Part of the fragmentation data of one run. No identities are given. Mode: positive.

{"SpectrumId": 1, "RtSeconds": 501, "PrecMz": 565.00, "mz": [81.0706, 91.0547, 93.0708, 95.0863, 105.0703, 107.0501, 107.0862, 119.0863, 123.0810, 477.3064], "h": [68, 86, 73, 64, 98, 100, 62, 71, 100, 84]}

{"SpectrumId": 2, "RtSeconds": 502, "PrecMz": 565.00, "mz": [81.0704, 91.0547, 93.0705, 95.0861, 105.0703, 107.0495, 109.0656, 119.0861, 123.0812, 521.3317], "h": [70, 94, 76, 70, 100, 88, 64, 69, 87, 94]}

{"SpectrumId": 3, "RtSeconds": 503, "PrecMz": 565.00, "mz": [81.0706, 91.0548, 93.0703, 95.0498, 95.0861, 105.0703, 107.0499, 109.0654, 119.0862, 521.3329], "h": [59, 81, 62, 76, 57, 80, 68, 56, 58, 100]}

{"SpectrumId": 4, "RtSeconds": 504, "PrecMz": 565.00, "mz": [81.0707, 91.0553, 93.0708, 95.0501, 95.0863, 105.0708, 107.0502, 109.0661, 119.0868, 521.3344], "h": [41, 51, 42, 50, 37, 53, 47, 42, 42, 100]}

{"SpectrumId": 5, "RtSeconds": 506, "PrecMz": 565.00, "mz": [81.0706, 91.0549, 93.0706, 95.0863, 105.0702, 107.0500, 119.0863, 231.0671, 259.0617, 521.3325], "h": [34, 48, 34, 37, 48, 34, 34, 37, 40, 100]}

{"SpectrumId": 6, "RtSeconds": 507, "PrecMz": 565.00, "mz": [81.0707, 91.0552, 93.0708, 95.0863, 105.0703, 119.0866, 231.0670, 259.0625, 369.0632, 521.3339], "h": [43, 61, 46, 51, 54, 48, 70, 76, 37, 100]}

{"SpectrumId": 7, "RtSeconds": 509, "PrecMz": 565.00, "mz": [91.0549, 93.0706, 95.0863, 105.0705, 127.0364, 231.0668, 259.0619, 277.0837, 420.1384, 521.3320], "h": [51, 42, 37, 46, 57, 40, 51, 100, 46, 43]}

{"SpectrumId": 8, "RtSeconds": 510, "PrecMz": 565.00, "mz": [91.0549, 93.0700, 95.0496, 95.0861, 105.0702, 119.0861, 127.0358, 179.1547, 277.0831, 420.1380], "h": [39, 36, 31, 32, 42, 30, 47, 30, 100, 42]}

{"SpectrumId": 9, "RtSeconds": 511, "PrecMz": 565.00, "mz": [79.0549, 81.0708, 91.0549, 93.0704, 95.0499, 95.0860, 105.0701, 119.0859, 127.0361, 277.0839], "h": [53, 54, 80, 76, 71, 72, 86, 62, 58, 100]}

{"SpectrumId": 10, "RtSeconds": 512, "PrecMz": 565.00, "mz": [79.0550, 81.0704, 91.0547, 93.0706, 95.0495, 95.0860, 105.0705, 107.0865, 119.0862, 131.0862], "h": [59, 60, 100, 87, 80, 80, 95, 60, 68, 58]}

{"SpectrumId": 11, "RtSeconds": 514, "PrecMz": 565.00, "mz": [79.0549, 81.0705, 91.0548, 93.0703, 95.0494, 95.0859, 105.0704, 109.0652, 119.0861, 123.0813], "h": [69, 72, 100, 95, 61, 85, 93, 71, 75, 64]}

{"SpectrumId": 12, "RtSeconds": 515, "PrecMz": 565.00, "mz": [79.0550, 81.0704, 91.0551, 93.0704, 95.0860, 105.0701, 107.0858, 109.0657, 119.0862, 131.0862], "h": [69, 82, 98, 92, 95, 100, 71, 77, 80, 68]}

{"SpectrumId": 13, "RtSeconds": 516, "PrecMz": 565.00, "mz": [79.0548, 81.0704, 91.0548, 93.0704, 95.0857, 105.0704, 119.0857, 131.0858, 219.0659, 247.0618], "h": [65, 65, 100, 82, 78, 96, 63, 65, 73, 76]}

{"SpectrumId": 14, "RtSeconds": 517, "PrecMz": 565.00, "mz": [79.0547, 81.0702, 91.0548, 93.0705, 95.0498, 95.0860, 105.0704, 119.0860, 219.0660, 247.0612], "h": [66, 73, 96, 90, 75, 70, 100, 70, 84, 97]}

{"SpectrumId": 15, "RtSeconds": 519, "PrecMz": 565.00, "mz": [79.0545, 81.0700, 91.0542, 93.0701, 95.0494, 95.0858, 105.0700, 109.0650, 119.0857, 131.0855], "h": [56, 74, 100, 84, 62, 72, 87, 64, 63, 54]}

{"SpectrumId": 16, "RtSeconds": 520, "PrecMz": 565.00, "mz": [79.0547, 81.0702, 91.0547, 93.0704, 95.0498, 95.0859, 105.0702, 109.0649, 119.0859, 131.0862], "h": [68, 82, 100, 95, 75, 79, 94, 65, 73, 60]}

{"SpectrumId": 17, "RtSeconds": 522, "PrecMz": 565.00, "mz": [79.0545, 81.0703, 91.0545, 93.0696, 95.0494, 95.0857, 105.0701, 109.0645, 119.0859, 131.0853], "h": [61, 87, 100, 94, 88, 93, 96, 68, 77, 67]}

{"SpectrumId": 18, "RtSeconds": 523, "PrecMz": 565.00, "mz": [81.0696, 91.0541, 93.0695, 95.0489, 95.0855, 105.0695, 109.0644, 119.0848, 131.0849, 179.1536], "h": [77, 100, 93, 73, 73, 87, 63, 76, 68, 78]}

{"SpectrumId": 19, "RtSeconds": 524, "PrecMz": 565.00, "mz": [81.0699, 91.0544, 93.0698, 95.0854, 105.0698, 107.0854, 109.0647, 119.0856, 131.0850, 179.1537], "h": [68, 80, 76, 71, 87, 49, 55, 68, 52, 100]}

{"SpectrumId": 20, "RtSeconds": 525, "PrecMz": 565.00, "mz": [81.0705, 91.0545, 93.0700, 95.0494, 95.0858, 105.0699, 111.0440, 119.0855, 179.1543, 447.2914], "h": [68, 89, 79, 52, 77, 80, 53, 67, 100, 52]}

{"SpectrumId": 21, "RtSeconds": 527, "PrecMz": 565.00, "mz": [79.0543, 81.0701, 91.0543, 93.0699, 95.0854, 105.0695, 109.0648, 111.0443, 119.0857, 179.1541], "h": [67, 72, 93, 90, 80, 100, 65, 63, 62, 78]}

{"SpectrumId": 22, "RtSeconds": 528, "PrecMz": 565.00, "mz": [79.0543, 81.0702, 91.0545, 93.0703, 95.0857, 105.0699, 107.0853, 109.0651, 119.0853, 447.2920], "h": [55, 73, 83, 77, 76, 100, 60, 69, 68, 57]}

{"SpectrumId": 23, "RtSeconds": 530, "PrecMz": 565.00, "mz": [81.0702, 91.0544, 93.0701, 95.0496, 95.0856, 105.0699, 107.0856, 109.0650, 119.0855, 123.0804], "h": [82, 100, 96, 69, 84, 91, 72, 64, 81, 69]}

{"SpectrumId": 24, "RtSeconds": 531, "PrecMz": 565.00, "mz": [81.0702, 91.0546, 93.0704, 95.0496, 95.0856, 105.0704, 107.0858, 109.0652, 119.0856, 123.0804], "h": [69, 89, 83, 64, 86, 100, 68, 64, 82, 67]}

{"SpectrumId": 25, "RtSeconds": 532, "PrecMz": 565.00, "mz": [79.0540, 81.0700, 91.0541, 93.0700, 95.0493, 95.0854, 105.0697, 107.0853, 119.0852, 131.0852], "h": [63, 74, 92, 87, 61, 74, 100, 61, 71, 60]}

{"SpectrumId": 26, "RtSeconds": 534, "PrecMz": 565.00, "mz": [81.0699, 91.0543, 93.0698, 95.0492, 95.0856, 105.0699, 107.0492, 107.0855, 109.0649, 119.0852], "h": [74, 94, 89, 72, 76, 100, 66, 63, 68, 77]}

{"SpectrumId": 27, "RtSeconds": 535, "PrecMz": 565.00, "mz": [81.0699, 91.0544, 93.0699, 95.0859, 105.0697, 107.0492, 119.0851, 123.0801, 131.0851, 179.1532], "h": [78, 95, 94, 81, 100, 65, 80, 63, 66, 63]}

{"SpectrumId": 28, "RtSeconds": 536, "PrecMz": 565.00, "mz": [81.0700, 91.0543, 93.0699, 95.0855, 105.0697, 107.0856, 119.0855, 123.0804, 131.0852, 179.1541], "h": [82, 100, 82, 86, 97, 65, 79, 79, 67, 69]}

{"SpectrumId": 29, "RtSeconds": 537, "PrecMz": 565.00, "mz": [79.0543, 81.0701, 91.0544, 93.0701, 95.0853, 105.0701, 107.0856, 109.0651, 119.0855, 123.0803], "h": [66, 83, 99, 87, 79, 100, 68, 66, 86, 74]}

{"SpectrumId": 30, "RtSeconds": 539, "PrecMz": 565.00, "mz": [79.0543, 81.0698, 91.0538, 93.0695, 95.0852, 105.0691, 107.0853, 109.0642, 119.0849, 131.0847], "h": [62, 85, 89, 88, 77, 100, 62, 61, 69, 59]}

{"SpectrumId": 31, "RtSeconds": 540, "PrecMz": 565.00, "mz": [79.0542, 81.0698, 91.0544, 93.0699, 95.0492, 95.0856, 105.0700, 107.0856, 119.0853, 137.0965], "h": [68, 87, 98, 90, 87, 76, 100, 69, 66, 69]}

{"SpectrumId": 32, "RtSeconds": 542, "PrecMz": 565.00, "mz": [79.0541, 81.0695, 91.0540, 93.0697, 95.0492, 95.0854, 105.0695, 107.0849, 109.0646, 119.0854], "h": [69, 86, 98, 82, 83, 90, 100, 65, 62, 75]}

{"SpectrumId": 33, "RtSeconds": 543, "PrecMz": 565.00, "mz": [79.0541, 81.0699, 91.0542, 93.0696, 95.0488, 95.0851, 105.0698, 107.0852, 119.0849, 123.0799], "h": [59, 81, 96, 100, 76, 83, 92, 69, 69, 68]}

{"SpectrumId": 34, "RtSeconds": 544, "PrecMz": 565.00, "mz": [81.0702, 91.0541, 93.0697, 95.0494, 95.0855, 105.0697, 107.0854, 119.0857, 131.0850, 179.1539], "h": [79, 100, 92, 68, 90, 94, 61, 77, 63, 62]}

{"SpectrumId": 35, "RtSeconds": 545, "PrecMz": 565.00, "mz": [81.0700, 91.0544, 93.0699, 95.0492, 95.0858, 105.0698, 107.0853, 119.0854, 123.0803, 179.1538], "h": [70, 99, 100, 59, 81, 95, 57, 70, 58, 67]}

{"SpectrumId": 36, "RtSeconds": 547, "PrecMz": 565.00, "mz": [79.0546, 81.0700, 91.0547, 93.0698, 95.0859, 105.0703, 107.0856, 119.0860, 123.0810, 179.1548], "h": [60, 76, 100, 87, 96, 91, 64, 73, 62, 61]}

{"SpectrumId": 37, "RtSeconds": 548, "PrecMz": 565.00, "mz": [81.0701, 91.0542, 93.0698, 95.0493, 95.0855, 105.0699, 107.0493, 119.0853, 131.0859, 179.1537], "h": [76, 96, 100, 69, 95, 96, 63, 74, 64, 63]}

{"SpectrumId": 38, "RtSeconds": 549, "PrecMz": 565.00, "mz": [79.0546, 81.0698, 91.0541, 93.0694, 95.0487, 95.0854, 105.0697, 107.0491, 119.0851, 179.1542], "h": [67, 88, 88, 81, 82, 100, 89, 63, 68, 61]}

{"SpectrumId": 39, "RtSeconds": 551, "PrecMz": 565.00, "mz": [81.0701, 91.0543, 93.0702, 95.0493, 95.0854, 105.0701, 119.0860, 123.0806, 131.0854, 179.1540], "h": [79, 85, 83, 76, 74, 100, 69, 60, 63, 72]}

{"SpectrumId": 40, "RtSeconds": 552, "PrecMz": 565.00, "mz": [79.0546, 81.0703, 91.0545, 93.0701, 95.0495, 95.0859, 105.0702, 119.0861, 131.0856, 179.1549], "h": [62, 73, 99, 80, 62, 78, 100, 65, 62, 70]}

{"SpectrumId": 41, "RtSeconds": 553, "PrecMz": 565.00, "mz": [79.0547, 81.0701, 91.0548, 93.0702, 95.0497, 95.0858, 105.0701, 109.0653, 119.0854, 179.1544], "h": [67, 73, 100, 83, 69, 74, 98, 67, 75, 68]}

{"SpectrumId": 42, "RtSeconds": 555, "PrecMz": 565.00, "mz": [81.0704, 91.0548, 93.0705, 95.0496, 95.0860, 105.0704, 107.0856, 109.0653, 119.0861, 179.1554], "h": [64, 86, 73, 60, 64, 81, 57, 55, 59, 100]}

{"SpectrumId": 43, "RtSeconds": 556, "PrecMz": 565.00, "mz": [81.0701, 91.0545, 93.0701, 95.0497, 95.0859, 105.0702, 107.0492, 109.0651, 119.0855, 179.1546], "h": [69, 80, 70, 62, 69, 89, 71, 62, 61, 100]}

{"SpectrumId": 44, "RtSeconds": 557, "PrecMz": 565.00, "mz": [79.0546, 81.0703, 91.0548, 93.0704, 95.0495, 95.0857, 105.0702, 107.0496, 119.0855, 179.1544], "h": [65, 87, 100, 79, 82, 98, 99, 75, 74, 81]}

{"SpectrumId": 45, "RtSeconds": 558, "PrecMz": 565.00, "mz": [79.0546, 81.0702, 91.0546, 93.0697, 95.0493, 95.0857, 105.0697, 107.0854, 119.0853, 179.1538], "h": [71, 91, 99, 95, 85, 100, 94, 62, 72, 65]}

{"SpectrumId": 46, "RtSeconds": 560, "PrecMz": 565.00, "mz": [79.0546, 81.0701, 91.0543, 93.0701, 95.0494, 95.0855, 105.0698, 107.0855, 119.0855, 179.1543], "h": [61, 81, 86, 92, 68, 100, 87, 61, 65, 55]}

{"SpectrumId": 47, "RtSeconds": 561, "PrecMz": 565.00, "mz": [79.0547, 81.0702, 91.0543, 93.0702, 95.0496, 95.0859, 105.0703, 107.0862, 119.0860, 123.0806], "h": [60, 81, 92, 87, 66, 100, 95, 58, 65, 56]}

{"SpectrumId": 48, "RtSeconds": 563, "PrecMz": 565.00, "mz": [81.0699, 91.0539, 93.0700, 95.0494, 95.0855, 105.0695, 107.0853, 109.0643, 119.0854, 123.0800], "h": [81, 100, 91, 79, 93, 91, 65, 63, 76, 64]}

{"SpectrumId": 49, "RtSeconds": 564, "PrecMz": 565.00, "mz": [81.0696, 91.0538, 93.0696, 95.0487, 95.0852, 105.0694, 107.0850, 109.0639, 119.0846, 123.0795], "h": [84, 98, 96, 95, 100, 97, 71, 68, 78, 73]}

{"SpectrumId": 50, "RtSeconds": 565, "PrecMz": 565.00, "mz": [79.0537, 81.0696, 91.0539, 93.0695, 95.0485, 95.0850, 105.0691, 109.0641, 119.0848, 123.0799], "h": [53, 71, 75, 68, 100, 75, 72, 58, 60, 54]}

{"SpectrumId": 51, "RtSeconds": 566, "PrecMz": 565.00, "mz": [79.0539, 81.0694, 91.0537, 93.0694, 95.0487, 95.0849, 105.0689, 107.0849, 109.0638, 119.0847], "h": [70, 77, 95, 95, 100, 95, 87, 64, 75, 75]}

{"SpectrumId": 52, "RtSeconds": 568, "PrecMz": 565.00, "mz": [79.0539, 81.0698, 91.0540, 93.0696, 95.0488, 95.0850, 105.0691, 107.0851, 109.0639, 119.0850], "h": [69, 80, 100, 96, 80, 84, 98, 73, 99, 74]}

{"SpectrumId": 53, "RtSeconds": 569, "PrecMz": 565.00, "mz": [79.0542, 81.0697, 91.0538, 93.0694, 95.0851, 105.0695, 107.0848, 109.0643, 119.0848, 131.0847], "h": [46, 55, 63, 62, 60, 64, 43, 100, 47, 43]}

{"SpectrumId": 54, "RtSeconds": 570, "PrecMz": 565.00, "mz": [79.0541, 81.0697, 91.0541, 93.0698, 95.0856, 105.0695, 107.0852, 109.0644, 119.0853, 131.0847], "h": [53, 67, 77, 76, 66, 78, 51, 100, 57, 54]}

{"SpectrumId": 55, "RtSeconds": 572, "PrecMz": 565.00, "mz": [81.0700, 91.0540, 93.0700, 95.0491, 95.0856, 105.0698, 107.0856, 109.0647, 119.0854, 123.0806], "h": [100, 100, 90, 61, 87, 97, 67, 79, 83, 64]}

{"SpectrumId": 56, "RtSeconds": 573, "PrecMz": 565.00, "mz": [79.0543, 81.0696, 91.0537, 93.0697, 95.0487, 95.0854, 105.0693, 107.0851, 119.0852, 123.0796], "h": [69, 97, 100, 87, 77, 85, 97, 71, 74, 92]}

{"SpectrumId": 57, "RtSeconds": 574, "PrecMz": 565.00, "mz": [79.0540, 81.0696, 91.0537, 93.0695, 95.0487, 95.0850, 105.0695, 107.0848, 119.0849, 123.0797], "h": [52, 75, 76, 65, 57, 72, 69, 50, 52, 100]}

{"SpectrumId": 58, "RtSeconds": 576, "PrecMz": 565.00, "mz": [79.0541, 81.0697, 91.0541, 93.0694, 95.0486, 95.0852, 105.0695, 107.0848, 119.0846, 123.0798], "h": [51, 69, 69, 67, 48, 68, 75, 49, 55, 100]}

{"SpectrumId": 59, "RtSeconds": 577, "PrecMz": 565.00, "mz": [79.0538, 81.0696, 91.0536, 93.0698, 95.0851, 105.0695, 107.0852, 119.0850, 123.0797, 274.2726], "h": [25, 36, 32, 36, 32, 35, 25, 26, 35, 100]}

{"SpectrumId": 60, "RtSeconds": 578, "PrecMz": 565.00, "mz": [70.0650, 88.0755, 91.0538, 93.0697, 95.0852, 102.0907, 106.0858, 256.2618, 274.2727, 275.2760], "h": [13, 32, 12, 13, 11, 11, 13, 11, 100, 18]}

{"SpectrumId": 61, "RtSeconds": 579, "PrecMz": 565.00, "mz": [70.0649, 81.0694, 88.0751, 91.0536, 93.0691, 95.0852, 105.0692, 109.1004, 274.2722, 275.2762], "h": [16, 15, 37, 18, 16, 19, 16, 19, 100, 21]}

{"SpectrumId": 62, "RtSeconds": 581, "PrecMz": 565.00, "mz": [88.0759, 95.0851, 107.0851, 109.1007, 119.0849, 139.0743, 149.1317, 195.1370, 256.2621, 274.2726], "h": [26, 30, 27, 46, 25, 24, 28, 100, 24, 51]}

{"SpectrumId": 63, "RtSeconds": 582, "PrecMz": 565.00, "mz": [70.0654, 88.0758, 95.0855, 102.0911, 109.1013, 195.1377, 230.2474, 256.2632, 257.2670, 318.2996], "h": [21, 52, 12, 45, 18, 27, 12, 100, 17, 36]}

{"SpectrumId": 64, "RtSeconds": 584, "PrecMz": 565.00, "mz": [70.0655, 88.0759, 91.0543, 93.0700, 95.0855, 102.0913, 105.0699, 256.2634, 257.2668, 318.2993], "h": [21, 48, 9, 8, 8, 43, 9, 100, 17, 33]}

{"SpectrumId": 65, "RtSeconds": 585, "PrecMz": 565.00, "mz": [70.0651, 88.0753, 91.0541, 93.0693, 95.0849, 102.0909, 105.0694, 256.2617, 257.2650, 318.2984], "h": [19, 49, 17, 14, 16, 40, 14, 100, 21, 22]}

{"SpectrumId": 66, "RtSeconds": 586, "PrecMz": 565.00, "mz": [70.0654, 81.0700, 88.0757, 91.0542, 93.0700, 95.0854, 102.0914, 105.0698, 256.2627, 257.2662], "h": [15, 14, 35, 18, 14, 17, 30, 15, 100, 19]}

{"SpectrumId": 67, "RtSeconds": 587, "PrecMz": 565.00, "mz": [70.0655, 88.0758, 91.0544, 93.0697, 95.0857, 132.1013, 146.1167, 256.2626, 300.2890, 362.3257], "h": [21, 25, 23, 21, 22, 24, 30, 82, 100, 24]}

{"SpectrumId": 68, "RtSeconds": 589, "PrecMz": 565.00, "mz": [70.0653, 91.0543, 132.1014, 146.1174, 256.2638, 300.2894, 301.2924, 344.3152, 362.3251, 428.3332], "h": [13, 11, 20, 27, 14, 100, 21, 16, 16, 12]}

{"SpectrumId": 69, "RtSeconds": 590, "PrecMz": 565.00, "mz": [91.0546, 93.0703, 95.0496, 95.0857, 132.1019, 146.1178, 300.2900, 301.2937, 344.3161, 428.3351], "h": [15, 14, 15, 15, 19, 25, 100, 21, 44, 21]}

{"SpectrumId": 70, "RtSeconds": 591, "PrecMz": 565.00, "mz": [81.0700, 91.0544, 93.0701, 95.0495, 95.0860, 105.0703, 107.0855, 119.0856, 300.2899, 344.3166], "h": [51, 50, 54, 62, 60, 54, 43, 45, 100, 84]}

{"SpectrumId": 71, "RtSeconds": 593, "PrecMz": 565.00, "mz": [81.0700, 91.0545, 93.0702, 95.0858, 105.0698, 107.0856, 109.0651, 119.0856, 123.0808, 240.2320], "h": [66, 73, 71, 79, 77, 49, 53, 65, 51, 100]}

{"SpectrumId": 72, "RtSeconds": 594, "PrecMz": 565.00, "mz": [81.0701, 91.0543, 93.0699, 95.0855, 105.0699, 107.0854, 109.0649, 119.0857, 240.2313, 256.2631], "h": [58, 63, 67, 72, 67, 48, 47, 56, 100, 70]}

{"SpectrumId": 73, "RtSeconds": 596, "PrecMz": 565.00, "mz": [81.0704, 91.0548, 93.0706, 95.0860, 105.0704, 107.0862, 119.0863, 256.2646, 300.2906, 472.3637], "h": [84, 89, 92, 92, 89, 71, 72, 74, 100, 72]}

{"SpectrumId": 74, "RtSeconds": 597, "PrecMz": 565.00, "mz": [81.0703, 91.0548, 93.0700, 95.0495, 95.0856, 105.0701, 300.2894, 388.3418, 472.3613, 516.3839], "h": [71, 75, 64, 97, 79, 69, 100, 56, 82, 70]}

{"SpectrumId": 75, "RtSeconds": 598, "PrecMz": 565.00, "mz": [81.0703, 91.0545, 93.0701, 95.0494, 95.0856, 105.0699, 107.0855, 109.0647, 119.0854, 133.1012], "h": [40, 37, 47, 100, 48, 41, 33, 31, 36, 27]}

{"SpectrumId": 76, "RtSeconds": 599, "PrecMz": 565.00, "mz": [81.0705, 91.0548, 93.0707, 95.0497, 95.0859, 105.0704, 107.0862, 109.0654, 119.0862, 131.0864], "h": [50, 51, 61, 100, 59, 52, 36, 41, 43, 36]}

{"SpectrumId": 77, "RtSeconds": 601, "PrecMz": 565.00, "mz": [81.0702, 91.0544, 93.0700, 95.0493, 95.0858, 105.0699, 107.0856, 109.0651, 119.0855, 123.0806], "h": [83, 72, 85, 85, 100, 90, 58, 92, 78, 61]}

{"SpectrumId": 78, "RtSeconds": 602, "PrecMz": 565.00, "mz": [81.0702, 91.0547, 93.0703, 95.0495, 95.0861, 105.0704, 107.0861, 109.0654, 119.0858, 133.1012], "h": [59, 68, 73, 66, 76, 69, 45, 100, 53, 44]}

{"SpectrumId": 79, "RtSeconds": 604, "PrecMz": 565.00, "mz": [79.0547, 81.0703, 91.0547, 93.0704, 95.0494, 95.0859, 105.0704, 107.0862, 109.0653, 119.0860], "h": [62, 89, 96, 88, 81, 100, 93, 67, 80, 66]}

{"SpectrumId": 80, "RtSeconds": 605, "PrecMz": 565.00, "mz": [79.0547, 81.0705, 91.0544, 93.0701, 95.0498, 95.0859, 105.0701, 107.0858, 119.0858, 123.0809], "h": [73, 74, 96, 100, 94, 94, 93, 69, 80, 68]}

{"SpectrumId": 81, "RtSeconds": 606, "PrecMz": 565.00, "mz": [79.0549, 81.0704, 91.0549, 93.0704, 95.0500, 95.0862, 105.0705, 109.0655, 119.0860, 123.0810], "h": [46, 65, 70, 59, 73, 75, 78, 51, 60, 100]}

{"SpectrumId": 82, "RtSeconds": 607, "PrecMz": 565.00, "mz": [81.0707, 91.0547, 93.0704, 95.0500, 95.0862, 105.0704, 107.0863, 119.0858, 123.0811, 131.0862], "h": [56, 64, 70, 61, 62, 68, 51, 51, 100, 51]}

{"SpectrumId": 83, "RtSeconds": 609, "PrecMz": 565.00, "mz": [81.0700, 91.0543, 93.0699, 95.0490, 95.0854, 105.0697, 107.0855, 119.0855, 123.0800, 133.1012], "h": [80, 81, 83, 62, 100, 85, 65, 64, 94, 56]}

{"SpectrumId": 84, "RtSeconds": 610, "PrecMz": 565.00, "mz": [81.0698, 91.0542, 93.0697, 95.0491, 95.0858, 105.0698, 107.0855, 109.0647, 119.0853, 123.0802], "h": [86, 84, 92, 81, 100, 93, 66, 60, 66, 63]}

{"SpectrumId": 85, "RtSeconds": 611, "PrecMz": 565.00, "mz": [79.0546, 81.0701, 91.0545, 93.0698, 95.0491, 95.0855, 105.0701, 107.0858, 109.0648, 119.0852], "h": [55, 78, 72, 86, 100, 88, 85, 59, 69, 65]}

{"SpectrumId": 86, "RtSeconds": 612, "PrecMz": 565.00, "mz": [81.0701, 91.0543, 93.0702, 95.0494, 95.0858, 105.0700, 107.0856, 119.0855, 131.0857, 133.1010], "h": [84, 87, 96, 100, 100, 82, 67, 88, 64, 71]}

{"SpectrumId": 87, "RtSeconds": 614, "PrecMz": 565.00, "mz": [79.0543, 81.0700, 91.0544, 93.0704, 95.0492, 95.0862, 105.0702, 107.0859, 119.0857, 133.1009], "h": [69, 83, 92, 94, 71, 100, 100, 85, 100, 69]}

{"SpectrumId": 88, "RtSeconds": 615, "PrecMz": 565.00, "mz": [81.0701, 91.0544, 93.0699, 95.0497, 95.0860, 105.0700, 107.0857, 109.1017, 119.0855, 352.2512], "h": [47, 54, 56, 44, 63, 53, 44, 39, 52, 100]}

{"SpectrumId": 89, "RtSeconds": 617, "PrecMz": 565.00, "mz": [81.0702, 91.0544, 93.0700, 95.0490, 95.0853, 105.0700, 107.0857, 119.0858, 137.0960, 352.2506], "h": [51, 46, 54, 49, 57, 51, 41, 45, 40, 100]}

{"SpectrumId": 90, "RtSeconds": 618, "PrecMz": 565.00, "mz": [81.0702, 91.0544, 93.0701, 95.0494, 95.0858, 105.0698, 107.0859, 119.0857, 133.1011, 137.0965], "h": [75, 78, 84, 100, 91, 84, 67, 74, 64, 81]}

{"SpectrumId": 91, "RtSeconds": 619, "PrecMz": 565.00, "mz": [81.0704, 91.0545, 93.0704, 95.0493, 95.0861, 105.0703, 107.0859, 109.1018, 119.0858, 123.0810], "h": [93, 86, 74, 94, 100, 80, 71, 65, 74, 61]}

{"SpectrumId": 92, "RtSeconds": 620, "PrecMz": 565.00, "mz": [81.0699, 91.0544, 93.0699, 95.0493, 95.0855, 105.0696, 107.0855, 111.0441, 119.0854, 131.0854], "h": [88, 87, 91, 58, 100, 80, 65, 58, 69, 55]}

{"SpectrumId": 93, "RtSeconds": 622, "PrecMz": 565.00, "mz": [81.0699, 91.0538, 93.0697, 95.0857, 105.0697, 107.0854, 111.0437, 119.0852, 123.0801, 133.1003], "h": [92, 71, 87, 100, 92, 70, 65, 75, 60, 60]}

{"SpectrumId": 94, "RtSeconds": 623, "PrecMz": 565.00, "mz": [79.0541, 81.0701, 91.0545, 93.0699, 95.0860, 105.0698, 107.0853, 119.0854, 123.0803, 131.0855], "h": [66, 92, 97, 94, 100, 97, 74, 90, 73, 66]}

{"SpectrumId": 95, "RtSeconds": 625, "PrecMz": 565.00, "mz": [79.0543, 81.0703, 91.0545, 93.0702, 95.0854, 105.0699, 107.0856, 111.0439, 119.0853, 131.0857], "h": [65, 81, 94, 95, 100, 95, 71, 72, 79, 66]}

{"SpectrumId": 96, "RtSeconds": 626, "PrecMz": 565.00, "mz": [81.0700, 91.0545, 93.0700, 95.0494, 95.0857, 105.0699, 107.0854, 111.0441, 119.0859, 133.1011], "h": [92, 87, 98, 72, 100, 87, 72, 71, 81, 68]}

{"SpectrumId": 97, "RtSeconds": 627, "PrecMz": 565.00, "mz": [81.0703, 91.0546, 93.0702, 95.0498, 95.0860, 105.0699, 107.0858, 111.0444, 119.0858, 123.0804], "h": [91, 87, 96, 89, 100, 90, 80, 71, 84, 77]}

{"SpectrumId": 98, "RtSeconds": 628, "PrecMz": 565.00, "mz": [81.0702, 91.0542, 93.0702, 95.0491, 95.0855, 105.0701, 109.0651, 111.0441, 119.0851, 121.0650], "h": [94, 89, 88, 100, 97, 99, 68, 73, 90, 78]}

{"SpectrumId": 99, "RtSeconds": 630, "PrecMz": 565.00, "mz": [81.0700, 91.0545, 93.0701, 95.0492, 95.0856, 105.0699, 109.0652, 111.0440, 119.0852, 121.0646], "h": [100, 86, 94, 73, 92, 90, 68, 72, 72, 78]}

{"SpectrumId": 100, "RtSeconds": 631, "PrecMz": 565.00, "mz": [81.0703, 91.0544, 93.0702, 95.0860, 105.0702, 107.0861, 109.1016, 111.0443, 119.0859, 133.1018], "h": [94, 91, 100, 99, 85, 69, 62, 73, 93, 66]}

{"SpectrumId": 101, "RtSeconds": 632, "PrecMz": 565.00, "mz": [81.0700, 91.0545, 93.0699, 95.0859, 105.0701, 107.0856, 109.1012, 111.0436, 119.0858, 133.1012], "h": [63, 53, 62, 79, 61, 54, 45, 46, 100, 46]}

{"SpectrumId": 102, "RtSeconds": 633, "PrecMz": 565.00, "mz": [81.0699, 91.0541, 93.0700, 95.0855, 105.0699, 107.0857, 109.1012, 111.0439, 119.0854, 133.1012], "h": [54, 51, 54, 62, 52, 46, 42, 47, 100, 40]}

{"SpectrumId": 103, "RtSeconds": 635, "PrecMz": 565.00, "mz": [81.0696, 91.0540, 93.0698, 95.0851, 105.0698, 107.0853, 109.1008, 119.0850, 121.0644, 133.1001], "h": [75, 72, 73, 100, 70, 52, 55, 90, 52, 52]}

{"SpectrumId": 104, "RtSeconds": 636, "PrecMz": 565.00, "mz": [81.0702, 91.0544, 93.0701, 95.0493, 95.0855, 105.0700, 107.0856, 109.1015, 119.0857, 131.0853], "h": [88, 81, 81, 63, 100, 73, 69, 57, 80, 58]}

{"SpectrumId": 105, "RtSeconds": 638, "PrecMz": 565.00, "mz": [81.0704, 91.0544, 93.0698, 95.0494, 95.0855, 105.0702, 109.1016, 111.0443, 119.0855, 133.1012], "h": [87, 71, 90, 60, 100, 81, 66, 63, 75, 59]}

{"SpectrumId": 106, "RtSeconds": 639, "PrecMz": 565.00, "mz": [81.0701, 91.0542, 93.0697, 95.0857, 105.0696, 107.0858, 109.0648, 109.1012, 119.0850, 133.1002], "h": [81, 85, 93, 100, 73, 73, 62, 65, 80, 65]}

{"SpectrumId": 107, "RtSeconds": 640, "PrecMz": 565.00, "mz": [81.0698, 91.0541, 93.0699, 95.0852, 105.0698, 107.0856, 109.1012, 111.0438, 119.0850, 133.1006], "h": [96, 85, 88, 100, 86, 73, 77, 75, 67, 72]}

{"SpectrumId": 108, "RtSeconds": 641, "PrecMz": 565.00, "mz": [81.0700, 91.0541, 93.0698, 95.0489, 95.0852, 105.0695, 107.0851, 109.1012, 111.0434, 119.0846], "h": [79, 71, 78, 64, 100, 74, 64, 62, 62, 67]}

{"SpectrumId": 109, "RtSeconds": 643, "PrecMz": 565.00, "mz": [81.0699, 91.0538, 93.0697, 95.0488, 95.0855, 105.0699, 107.0850, 109.1010, 119.0851, 133.1008], "h": [86, 80, 81, 80, 100, 72, 60, 66, 75, 58]}

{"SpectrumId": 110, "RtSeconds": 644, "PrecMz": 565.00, "mz": [81.0697, 91.0539, 93.0695, 95.0487, 95.0853, 105.0695, 107.0848, 109.1006, 119.0848, 133.1002], "h": [85, 73, 91, 73, 100, 87, 68, 62, 70, 62]}

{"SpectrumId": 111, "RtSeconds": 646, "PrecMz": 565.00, "mz": [81.0699, 91.0543, 93.0699, 95.0490, 95.0854, 105.0698, 107.0853, 119.0856, 123.0801, 424.1648], "h": [87, 76, 84, 75, 100, 84, 65, 73, 63, 82]}

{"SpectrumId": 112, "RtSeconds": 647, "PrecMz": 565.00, "mz": [81.0700, 91.0544, 93.0700, 95.0489, 95.0855, 105.0698, 107.0856, 109.1016, 119.0855, 424.1660], "h": [81, 63, 85, 59, 100, 69, 62, 66, 70, 77]}

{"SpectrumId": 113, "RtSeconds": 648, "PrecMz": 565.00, "mz": [81.0701, 91.0543, 93.0702, 95.0495, 95.0856, 105.0697, 107.0854, 109.1013, 111.0441, 119.0855], "h": [87, 85, 98, 71, 100, 86, 75, 69, 72, 74]}

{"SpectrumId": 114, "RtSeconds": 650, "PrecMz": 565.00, "mz": [81.0702, 91.0545, 93.0700, 95.0856, 105.0702, 107.0857, 109.1012, 111.0438, 119.0857, 123.0804], "h": [82, 76, 87, 100, 76, 74, 68, 66, 84, 63]}

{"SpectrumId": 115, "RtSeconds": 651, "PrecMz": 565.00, "mz": [81.0702, 91.0543, 93.0698, 95.0855, 105.0698, 107.0857, 109.1013, 111.0439, 119.0854, 133.1012], "h": [94, 71, 85, 100, 73, 71, 62, 65, 77, 59]}

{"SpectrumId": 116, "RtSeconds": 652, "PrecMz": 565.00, "mz": [81.0698, 91.0542, 93.0699, 95.0857, 105.0699, 107.0853, 109.1011, 111.0441, 119.0857, 133.1009], "h": [83, 66, 82, 100, 68, 58, 66, 66, 91, 56]}

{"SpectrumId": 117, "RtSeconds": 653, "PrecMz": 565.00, "mz": [81.0707, 91.0550, 93.0711, 95.0868, 105.0713, 107.0868, 109.1020, 111.0451, 119.0868, 133.1020], "h": [86, 65, 73, 100, 65, 56, 53, 59, 91, 57]}

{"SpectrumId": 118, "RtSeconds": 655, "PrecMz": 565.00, "mz": [81.0706, 91.0549, 93.0706, 95.0863, 105.0707, 107.0868, 109.1020, 111.0449, 119.0864, 121.1019], "h": [71, 54, 70, 100, 66, 54, 55, 46, 75, 47]}

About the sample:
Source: Actinobacteria
MS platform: Xevo G2 Q-Tof
Study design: Marine actinobacteria isolate A07A1 was obtained from marine biota and examined for antibiofilm activity.
Sample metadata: method: Xevo G2 Q-Tof
Title: A07A1 Actinobacteria as Antibiofilm
Tags: Phosphorylation
